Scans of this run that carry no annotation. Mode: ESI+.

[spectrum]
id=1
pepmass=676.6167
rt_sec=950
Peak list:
218.0792 = 0.089
219.0060 = 0.035
232.0854 = 0.070
336.0910 = 0.779
337.1047 = 0.175
350.1669 = 0.458
351.1904 = 0.077
354.0930 = 0.053
368.1439 = 0.080
449.2111 = 0.206
463.2444 = 0.293
464.2205 = 0.069
549.2356 = 0.413
550.2658 = 0.091
563.2634 = 1.000
564.2545 = 0.301
565.3114 = 0.060
641.1542 = 0.044

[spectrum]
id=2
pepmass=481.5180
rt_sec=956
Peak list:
178.1100 = 0.043
239.0757 = 0.096
283.1346 = 0.264
296.3240 = 0.301
297.3374 = 0.059
325.2010 = 0.136
355.1952 = 1.000
356.1796 = 0.217
423.1851 = 0.050
435.3253 = 0.111
437.2169 = 0.078
439.1022 = 0.047
450.4011 = 0.096
453.1963 = 0.116
462.2310 = 0.059
463.3628 = 0.045
464.9274 = 0.069
465.2666 = 0.202

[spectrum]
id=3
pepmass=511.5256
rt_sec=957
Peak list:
175.9489 = 0.197
283.1078 = 0.693
296.2306 = 0.282
297.3094 = 0.445
303.0731 = 0.375
325.1909 = 0.240
327.2195 = 0.755
343.0467 = 0.282
343.6796 = 0.187
371.1054 = 0.389
425.1323 = 0.195
440.3981 = 0.176
442.0816 = 0.222
465.4614 = 0.196
467.2277 = 1.000
474.8667 = 0.154
493.1389 = 0.191
495.3211 = 0.732

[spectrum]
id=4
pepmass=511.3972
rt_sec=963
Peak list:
256.2500 = 0.202
283.1091 = 0.788
284.1155 = 0.192
297.1769 = 0.360
300.2041 = 0.198
327.1478 = 0.518
342.9521 = 0.470
343.1468 = 0.343
369.1155 = 0.247
371.0090 = 0.281
372.1382 = 0.199
379.0983 = 0.199
440.4250 = 0.335
449.2206 = 0.220
465.0961 = 0.212
467.2058 = 1.000
493.2792 = 0.383
495.2580 = 0.690

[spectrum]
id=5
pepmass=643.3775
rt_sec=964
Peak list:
196.0791 = 0.173
350.4257 = 0.265
422.4458 = 0.746
423.4439 = 0.198
427.1938 = 0.231
473.1838 = 1.000
474.1906 = 0.529
475.1507 = 0.675
476.2068 = 0.130
528.2581 = 0.144
543.2299 = 0.160
555.1857 = 0.149
556.2369 = 0.181
557.2479 = 0.132
599.2270 = 0.775
600.2666 = 0.193
623.2878 = 0.144
641.3446 = 0.184

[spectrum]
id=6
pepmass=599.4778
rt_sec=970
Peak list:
213.0512 = 0.140
296.3076 = 0.102
380.4281 = 0.145
411.2282 = 0.112
423.1638 = 0.136
433.2440 = 0.796
449.2620 = 0.289
467.1494 = 0.178
493.2232 = 0.115
494.2109 = 0.128
496.3343 = 0.114
505.4241 = 0.141
512.2815 = 0.145
539.5552 = 0.093
555.2565 = 1.000
581.3215 = 0.260
583.4782 = 0.147
597.4545 = 0.120

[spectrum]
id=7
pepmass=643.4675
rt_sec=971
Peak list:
350.3652 = 0.326
357.2042 = 0.236
422.4165 = 1.000
423.4234 = 0.387
429.2203 = 0.223
436.3257 = 0.187
467.1732 = 0.220
473.1408 = 0.400
474.1550 = 0.267
475.1437 = 0.351
493.2647 = 0.248
556.2682 = 0.283
557.2181 = 0.372
581.2561 = 0.225
599.2218 = 0.871
600.2408 = 0.307
624.4135 = 0.508
641.2797 = 0.330

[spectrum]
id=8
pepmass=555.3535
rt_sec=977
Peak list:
222.0130 = 0.112
296.3179 = 0.445
297.2866 = 0.442
298.2210 = 0.131
313.1648 = 0.119
314.3712 = 0.092
387.1173 = 0.120
413.2094 = 0.090
449.2249 = 0.094
511.2246 = 0.186
512.2349 = 0.096
524.9042 = 0.090
535.5604 = 1.000
536.2175 = 0.134
536.5040 = 0.341
537.3512 = 0.178
539.0494 = 0.281
553.3542 = 0.142

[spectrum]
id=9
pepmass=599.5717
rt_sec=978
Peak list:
332.1275 = 0.175
347.3171 = 0.136
371.0873 = 0.130
415.2144 = 0.130
433.2454 = 0.697
443.9400 = 0.094
449.1802 = 0.182
467.1646 = 0.103
468.1646 = 0.131
511.1730 = 0.167
555.2120 = 1.000
556.1077 = 0.141
557.2552 = 0.094
580.4697 = 0.197
581.4758 = 0.297
582.7848 = 0.126
583.3349 = 0.106
597.3053 = 0.128

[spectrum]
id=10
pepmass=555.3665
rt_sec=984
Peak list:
256.2277 = 0.248
296.3284 = 0.305
297.3657 = 0.292
298.2639 = 0.752
315.1845 = 0.185
347.1865 = 0.171
371.1758 = 0.247
405.1548 = 0.212
426.3656 = 0.214
467.1336 = 0.208
500.7721 = 0.173
511.1405 = 0.706
525.9919 = 0.193
535.4836 = 1.000
535.6290 = 0.261
536.5182 = 0.294
538.2970 = 0.189
539.0603 = 0.822

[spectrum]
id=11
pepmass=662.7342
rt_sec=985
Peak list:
218.0578 = 0.092
336.1278 = 0.787
337.1247 = 0.130
354.1241 = 0.074
449.2117 = 0.315
450.2272 = 0.094
467.3369 = 0.031
549.2588 = 1.000
550.2343 = 0.205
551.2086 = 0.050

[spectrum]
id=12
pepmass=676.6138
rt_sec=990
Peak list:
218.0393 = 0.094
232.1486 = 0.070
236.1245 = 0.066
336.1365 = 1.000
337.1480 = 0.131
350.1680 = 0.376
351.1543 = 0.095
354.2027 = 0.124
368.1183 = 0.053
449.2330 = 0.128
450.2328 = 0.067
463.2583 = 0.332
464.2761 = 0.090
549.2457 = 0.537
550.2050 = 0.140
563.2483 = 0.843
564.2591 = 0.192
641.0475 = 0.119

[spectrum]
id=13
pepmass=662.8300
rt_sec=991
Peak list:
218.0659 = 0.100
336.1301 = 0.730
337.1312 = 0.152
338.1812 = 0.031
354.0923 = 0.102
449.2158 = 0.244
450.2342 = 0.065
549.2510 = 1.000
550.2476 = 0.186
551.3229 = 0.047

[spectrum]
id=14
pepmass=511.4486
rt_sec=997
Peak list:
177.0831 = 0.347
259.0508 = 0.372
283.1541 = 1.000
303.1517 = 0.462
324.2197 = 0.184
327.1650 = 0.784
343.0625 = 0.275
423.0831 = 0.169
449.1981 = 0.191
453.2605 = 0.317
457.2406 = 0.198
464.3382 = 0.192
465.3664 = 0.183
467.1870 = 0.555
492.4057 = 0.279
493.0709 = 0.218
495.3236 = 0.940
509.1888 = 0.264

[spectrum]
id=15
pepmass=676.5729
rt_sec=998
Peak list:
218.1069 = 0.126
219.1107 = 0.048
232.0819 = 0.124
236.1251 = 0.039
336.1643 = 1.000
337.1784 = 0.185
350.1642 = 0.495
351.1691 = 0.100
352.1154 = 0.045
354.1717 = 0.071
449.2484 = 0.156
463.2299 = 0.320
549.2558 = 0.442
550.2278 = 0.112
551.2606 = 0.048
563.2464 = 0.977
564.2414 = 0.211
641.0591 = 0.053

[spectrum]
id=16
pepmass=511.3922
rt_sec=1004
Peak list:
256.2143 = 0.230
283.1136 = 1.000
296.2678 = 0.237
297.2651 = 0.590
303.1029 = 0.388
327.0951 = 0.708
343.0805 = 0.639
345.2003 = 0.180
371.1929 = 0.387
373.1174 = 0.226
449.2559 = 0.214
465.2378 = 0.288
467.1663 = 0.532
476.0669 = 0.314
492.4278 = 0.289
493.2364 = 0.341
493.4730 = 0.233
495.3307 = 0.371

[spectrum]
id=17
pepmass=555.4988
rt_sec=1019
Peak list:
243.1081 = 0.104
298.2657 = 0.183
327.1075 = 0.271
371.1954 = 0.202
385.1945 = 0.128
386.9598 = 0.109
400.1477 = 0.139
405.1752 = 0.217
468.2860 = 0.198
511.2226 = 1.000
512.1514 = 0.215
512.9243 = 0.134
524.6802 = 0.140
525.1636 = 0.136
525.9963 = 0.120
537.2543 = 0.132
539.0824 = 0.706
553.2896 = 0.259

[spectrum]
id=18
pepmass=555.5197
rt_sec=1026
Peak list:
222.0708 = 0.396
264.2718 = 0.195
301.2067 = 0.224
303.0843 = 0.311
327.1398 = 0.294
347.0842 = 0.204
384.3300 = 0.212
467.1536 = 0.381
510.3928 = 0.197
511.1182 = 1.000
512.2203 = 0.301
513.0168 = 0.254
525.0930 = 0.396
525.9719 = 0.329
537.3000 = 0.285
538.3413 = 0.482
539.0016 = 0.602
539.4837 = 0.277

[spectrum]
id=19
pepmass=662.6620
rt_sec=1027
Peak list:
218.1332 = 0.098
236.0854 = 0.048
336.1332 = 0.779
337.1208 = 0.154
354.1478 = 0.092
449.2233 = 0.327
450.2006 = 0.076
511.1901 = 0.036
549.2526 = 1.000
550.2210 = 0.213
551.2327 = 0.119
607.3246 = 0.058

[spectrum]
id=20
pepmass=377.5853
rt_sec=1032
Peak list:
183.0774 = 0.120
185.1398 = 0.094
197.1116 = 0.067
199.1091 = 0.060
213.1144 = 0.104
227.1633 = 0.104
237.1433 = 0.150
251.1523 = 0.292
252.1841 = 0.131
253.1723 = 0.252
269.1838 = 0.079
279.2145 = 0.077
283.2071 = 0.169
293.1736 = 1.000
294.1536 = 0.228
297.2332 = 0.117
307.1810 = 0.236
335.2162 = 0.056

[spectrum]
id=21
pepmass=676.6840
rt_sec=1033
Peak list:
218.0786 = 0.134
232.1046 = 0.083
336.1596 = 1.000
337.1761 = 0.164
338.1069 = 0.037
350.1724 = 0.452
351.1016 = 0.088
354.1918 = 0.124
368.1806 = 0.049
449.2355 = 0.116
463.1907 = 0.285
464.2610 = 0.086
549.2593 = 0.426
550.2668 = 0.104
563.2742 = 0.972
564.3069 = 0.271
565.2825 = 0.073
641.0813 = 0.091

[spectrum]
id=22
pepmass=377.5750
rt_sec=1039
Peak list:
157.0715 = 0.067
159.1330 = 0.070
183.0420 = 0.118
195.0999 = 0.116
197.0585 = 0.096
199.1263 = 0.073
213.0846 = 0.070
237.1614 = 0.103
251.1594 = 0.328
252.0676 = 0.108
253.1411 = 0.146
269.1723 = 0.098
279.1971 = 0.101
283.2061 = 0.148
293.1960 = 1.000
294.2121 = 0.195
297.2643 = 0.106
307.1816 = 0.184

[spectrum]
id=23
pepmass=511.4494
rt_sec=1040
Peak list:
199.2104 = 0.228
256.1750 = 0.461
258.1470 = 0.231
283.1851 = 0.845
297.1927 = 0.409
325.2983 = 0.270
327.2426 = 0.810
341.7088 = 0.278
343.0493 = 0.894
385.0845 = 0.263
405.1667 = 0.362
442.0711 = 0.560
449.2118 = 0.240
465.4496 = 0.628
466.2187 = 0.258
466.5639 = 0.277
467.2166 = 1.000
495.3116 = 0.991

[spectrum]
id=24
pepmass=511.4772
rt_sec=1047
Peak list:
239.0520 = 0.251
273.0275 = 0.210
283.1069 = 0.596
297.2336 = 0.244
327.1720 = 0.451
343.0826 = 1.000
363.2729 = 0.217
392.8654 = 0.172
421.1976 = 0.254
425.0609 = 0.224
442.9712 = 0.224
465.3405 = 0.375
467.1801 = 0.690
468.1840 = 0.217
492.3455 = 0.216
493.4328 = 0.326
494.3351 = 0.255
495.3299 = 0.629

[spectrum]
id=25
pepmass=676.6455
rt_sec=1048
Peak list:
218.0793 = 0.101
232.1288 = 0.073
236.0855 = 0.059
336.1388 = 0.874
337.1182 = 0.171
350.1681 = 0.545
351.1582 = 0.059
354.0959 = 0.082
368.1725 = 0.070
449.2000 = 0.164
463.2725 = 0.287
464.2119 = 0.089
549.2346 = 0.423
550.2614 = 0.082
563.2565 = 1.000
564.2477 = 0.227
565.1926 = 0.063
641.0438 = 0.051

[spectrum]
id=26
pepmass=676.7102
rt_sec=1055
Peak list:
218.1215 = 0.109
232.0537 = 0.070
336.1703 = 0.830
337.1468 = 0.229
350.1357 = 0.511
351.1193 = 0.052
354.0897 = 0.094
368.1842 = 0.065
449.2531 = 0.202
450.2079 = 0.051
463.2197 = 0.267
464.2385 = 0.076
549.2595 = 0.434
550.1753 = 0.072
563.2364 = 1.000
564.2787 = 0.244
565.2019 = 0.048
641.0616 = 0.075

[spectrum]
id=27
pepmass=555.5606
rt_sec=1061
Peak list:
273.1725 = 0.152
298.2582 = 0.252
355.1445 = 0.155
364.8969 = 0.163
371.1795 = 0.161
387.1099 = 0.225
449.1291 = 0.158
493.1276 = 0.333
509.1944 = 0.218
509.3645 = 0.141
511.1690 = 0.551
512.2297 = 0.421
519.2406 = 0.147
526.0640 = 0.427
535.4095 = 0.172
536.4759 = 0.386
537.3323 = 0.149
539.0192 = 1.000

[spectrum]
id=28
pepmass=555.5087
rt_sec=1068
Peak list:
258.1541 = 0.112
296.2433 = 0.111
298.3137 = 0.246
299.3559 = 0.167
371.1876 = 0.253
398.1611 = 0.122
415.6575 = 0.113
423.1682 = 0.210
467.2406 = 0.132
494.4171 = 0.172
511.2118 = 0.498
512.1444 = 0.148
524.9995 = 0.338
525.9949 = 0.141
537.0026 = 0.114
538.7118 = 0.259
538.9717 = 1.000
544.9292 = 0.147

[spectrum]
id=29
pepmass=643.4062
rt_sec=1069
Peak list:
196.1417 = 0.506
214.1134 = 0.286
310.3682 = 0.247
350.3906 = 0.932
408.3630 = 0.344
422.4736 = 0.828
423.3139 = 0.438
449.1698 = 0.298
512.2688 = 0.360
555.1971 = 0.451
556.2092 = 0.654
581.1165 = 0.352
599.2401 = 1.000
623.6691 = 0.422
624.4094 = 0.453
625.1833 = 0.327
626.2740 = 0.330
641.2961 = 0.442

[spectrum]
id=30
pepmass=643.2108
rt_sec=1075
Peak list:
196.0456 = 0.348
422.3852 = 0.658
423.3689 = 0.279
500.4907 = 0.254
511.2953 = 0.203
538.3127 = 0.371
558.8991 = 0.272
581.3213 = 0.223
597.7717 = 0.225
599.2120 = 1.000
600.1324 = 0.253
603.0184 = 0.211
613.0782 = 0.203
622.9727 = 0.221
623.6084 = 0.551
624.3441 = 0.239
629.2406 = 0.202
641.2796 = 0.663

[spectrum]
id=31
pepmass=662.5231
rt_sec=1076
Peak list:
196.1802 = 0.041
218.0849 = 0.115
219.0863 = 0.059
236.1086 = 0.039
336.1207 = 1.000
337.1317 = 0.199
354.1987 = 0.125
423.4541 = 0.030
449.2297 = 0.335
450.2242 = 0.049
495.2239 = 0.038
549.2625 = 0.917
550.2485 = 0.217
551.2650 = 0.130
607.2953 = 0.060
615.3380 = 0.031
642.5847 = 0.047
645.6844 = 0.045

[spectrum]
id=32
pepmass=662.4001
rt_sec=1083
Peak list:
218.1251 = 0.128
336.1333 = 1.000
337.1223 = 0.137
338.1285 = 0.032
354.1783 = 0.061
449.2398 = 0.286
450.1762 = 0.070
549.2776 = 0.921
550.2372 = 0.203
551.2655 = 0.141
607.3302 = 0.066

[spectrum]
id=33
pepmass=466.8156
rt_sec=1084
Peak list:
370.3655 = 0.173
425.7240 = 0.321
437.9511 = 0.239
444.3003 = 0.275
447.1001 = 0.338
448.2594 = 0.187
460.1318 = 0.249
460.8656 = 0.704
461.2859 = 0.970
461.6543 = 0.643
462.0028 = 0.539
462.3878 = 0.812
462.9074 = 0.910
463.2591 = 0.870
463.7709 = 1.000
464.3465 = 0.865
464.7006 = 0.560
465.2027 = 0.805

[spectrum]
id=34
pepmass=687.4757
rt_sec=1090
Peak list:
467.4906 = 0.155
515.0844 = 0.190
547.4027 = 0.333
555.2318 = 0.310
564.3209 = 0.150
599.1773 = 0.288
625.1980 = 0.156
640.2897 = 0.571
641.3782 = 0.414
642.3538 = 1.000
643.2648 = 0.558
644.4665 = 0.267
649.3033 = 0.208
668.3334 = 0.986
669.3762 = 0.377
670.1601 = 0.135
676.8116 = 0.153
685.2117 = 0.229

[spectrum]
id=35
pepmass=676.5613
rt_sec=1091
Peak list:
218.0702 = 0.180
232.0858 = 0.110
336.1347 = 0.958
337.1455 = 0.203
350.1427 = 0.566
351.1526 = 0.085
354.1200 = 0.105
449.2202 = 0.109
463.2387 = 0.295
549.2272 = 0.613
550.2466 = 0.161
563.2747 = 1.000
564.2718 = 0.271
615.1953 = 0.082
631.2386 = 0.056
643.8947 = 0.072
668.2698 = 0.052
668.5189 = 0.063

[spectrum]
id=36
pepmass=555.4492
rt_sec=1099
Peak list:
449.1378 = 0.036
456.2040 = 0.031
467.2597 = 0.034
493.2779 = 0.040
508.0492 = 0.045
510.0231 = 0.032
511.1888 = 0.185
513.0529 = 0.096
519.3378 = 0.044
525.0380 = 0.595
526.0326 = 0.189
527.6536 = 0.031
533.7439 = 0.032
537.2516 = 0.048
538.2637 = 0.039
539.0092 = 1.000
547.0239 = 0.033
552.6451 = 0.031

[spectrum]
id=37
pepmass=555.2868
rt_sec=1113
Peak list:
361.7619 = 0.228
362.9068 = 0.230
492.3286 = 0.163
493.1156 = 0.176
493.8567 = 0.156
495.2020 = 0.234
511.1675 = 0.521
523.7382 = 0.201
525.0396 = 0.445
525.9856 = 0.173
526.6136 = 0.148
527.9272 = 0.179
534.2527 = 0.174
537.4742 = 0.160
539.0459 = 1.000
540.8435 = 0.144
545.4763 = 0.205
553.7079 = 0.143

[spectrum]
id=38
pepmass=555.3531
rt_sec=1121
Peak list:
362.8433 = 0.610
467.2903 = 0.416
491.2649 = 0.596
493.2300 = 0.285
494.3185 = 0.343
497.6958 = 0.443
508.0110 = 0.311
508.7884 = 0.318
511.2161 = 0.974
522.8132 = 0.490
523.5782 = 0.325
524.9675 = 0.429
525.9967 = 0.309
537.3594 = 0.293
538.9937 = 1.000
542.3031 = 0.386
544.9065 = 0.394
552.6722 = 0.383

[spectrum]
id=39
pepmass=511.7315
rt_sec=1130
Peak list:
449.2039 = 0.584
449.6980 = 0.349
450.1093 = 0.426
456.1155 = 0.609
467.2801 = 0.347
469.9491 = 0.570
486.2397 = 0.397
487.6618 = 0.360
490.5750 = 0.452
490.9612 = 0.340
491.8488 = 0.384
493.2959 = 0.803
493.6781 = 0.489
496.3028 = 0.607
497.0766 = 0.726
501.2471 = 0.794
502.8894 = 0.354
503.5881 = 1.000

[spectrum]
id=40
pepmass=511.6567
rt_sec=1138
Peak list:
412.9916 = 0.281
445.8870 = 0.299
449.1607 = 0.277
467.1707 = 0.563
468.6697 = 0.312
483.4873 = 0.342
490.4486 = 0.295
491.8421 = 0.462
492.1187 = 0.329
492.5056 = 0.372
493.0881 = 0.314
493.8093 = 0.313
495.2713 = 0.294
496.2765 = 0.584
497.9736 = 0.699
502.5550 = 0.451
503.0522 = 1.000
509.4912 = 0.299

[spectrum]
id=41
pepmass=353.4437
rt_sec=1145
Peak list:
165.0114 = 0.613
166.0182 = 0.047
214.9517 = 1.000
215.8861 = 0.110
216.9400 = 0.155
285.0217 = 0.839
286.0124 = 0.127
286.9618 = 0.170
292.9356 = 0.064
311.0192 = 0.060
320.9692 = 0.221
336.1663 = 0.035

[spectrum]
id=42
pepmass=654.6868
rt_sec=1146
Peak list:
186.0832 = 0.082
196.0757 = 0.859
210.1103 = 1.000
211.0895 = 0.213
214.0046 = 0.484
215.1237 = 0.103
228.0741 = 0.140
229.0992 = 0.101
327.8658 = 0.087
427.2065 = 0.210
441.1954 = 0.101
527.1519 = 0.168
527.3178 = 0.083
528.1713 = 0.138
541.3094 = 0.423
542.3101 = 0.108
626.3182 = 0.117
627.2577 = 0.113

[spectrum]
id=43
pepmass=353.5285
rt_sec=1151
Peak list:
165.0193 = 0.693
166.0164 = 0.068
214.9680 = 1.000
215.9463 = 0.111
216.9754 = 0.181
285.0242 = 0.826
285.9990 = 0.141
286.9975 = 0.258
292.9805 = 0.094
313.0284 = 0.045
320.9942 = 0.242
321.8636 = 0.047
323.0508 = 0.032
334.1196 = 0.044
334.9113 = 0.033

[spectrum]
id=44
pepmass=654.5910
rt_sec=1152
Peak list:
186.0555 = 0.182
196.0503 = 0.926
210.1199 = 1.000
211.1325 = 0.260
214.1204 = 0.777
228.0799 = 0.233
427.2053 = 0.174
441.2169 = 0.354
442.2126 = 0.107
527.2692 = 0.455
541.1501 = 0.202
541.3018 = 0.070
543.5219 = 0.072
626.1155 = 0.122
626.4074 = 0.093
627.3175 = 0.070
636.2550 = 0.140
640.2665 = 0.082

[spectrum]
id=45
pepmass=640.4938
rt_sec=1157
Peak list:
196.0550 = 1.000
197.2005 = 0.125
214.1122 = 0.598
215.0695 = 0.100
268.1506 = 0.089
314.2171 = 0.127
315.1536 = 0.104
399.2095 = 0.040
414.2115 = 0.050
427.2451 = 0.425
428.2311 = 0.109
444.9135 = 0.053
506.2113 = 0.041
513.3002 = 0.061
527.2474 = 0.438
528.2983 = 0.207
612.3574 = 0.166
622.2329 = 0.184

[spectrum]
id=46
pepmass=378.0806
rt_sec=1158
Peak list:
145.1019 = 0.299
157.0364 = 0.652
159.0677 = 0.762
171.0757 = 0.366
175.1025 = 0.307
185.0484 = 0.255
192.0845 = 0.189
197.1697 = 0.352
199.0648 = 0.252
211.1275 = 0.505
251.1632 = 0.582
253.1274 = 1.000
255.2549 = 0.199
283.1998 = 0.345
293.1069 = 0.218
295.1927 = 0.888
307.2070 = 0.252
309.1898 = 0.358

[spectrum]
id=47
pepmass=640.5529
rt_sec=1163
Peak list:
185.9461 = 0.078
196.0999 = 1.000
197.0779 = 0.130
214.0846 = 0.707
314.1774 = 0.079
427.2165 = 0.184
445.2225 = 0.068
527.2609 = 0.373
528.2092 = 0.106
579.7003 = 0.055
582.5294 = 0.074
582.6818 = 0.054
612.3256 = 0.186
613.3970 = 0.066
621.1503 = 0.087
622.3008 = 0.374
623.1597 = 0.062
631.7095 = 0.073

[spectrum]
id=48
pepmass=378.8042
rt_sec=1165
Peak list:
131.0387 = 0.217
143.1142 = 0.250
157.0648 = 0.462
159.1028 = 0.739
171.0531 = 0.444
197.1346 = 0.505
201.0320 = 0.270
239.1514 = 0.245
251.0681 = 0.297
253.1107 = 1.000
254.2031 = 0.189
293.0451 = 0.198
295.1823 = 0.195
309.2219 = 0.425
327.1174 = 0.185
354.9281 = 0.218
356.3516 = 0.322
360.0574 = 0.236

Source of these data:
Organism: Fungi
Instrument: amaZon X
Preparation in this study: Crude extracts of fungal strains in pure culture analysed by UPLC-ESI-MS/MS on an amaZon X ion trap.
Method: UPLC-ESI-MS/MS, amaZon X
Setting: root endosphere isolate
Material: crude extract of pure fungal culture
Study: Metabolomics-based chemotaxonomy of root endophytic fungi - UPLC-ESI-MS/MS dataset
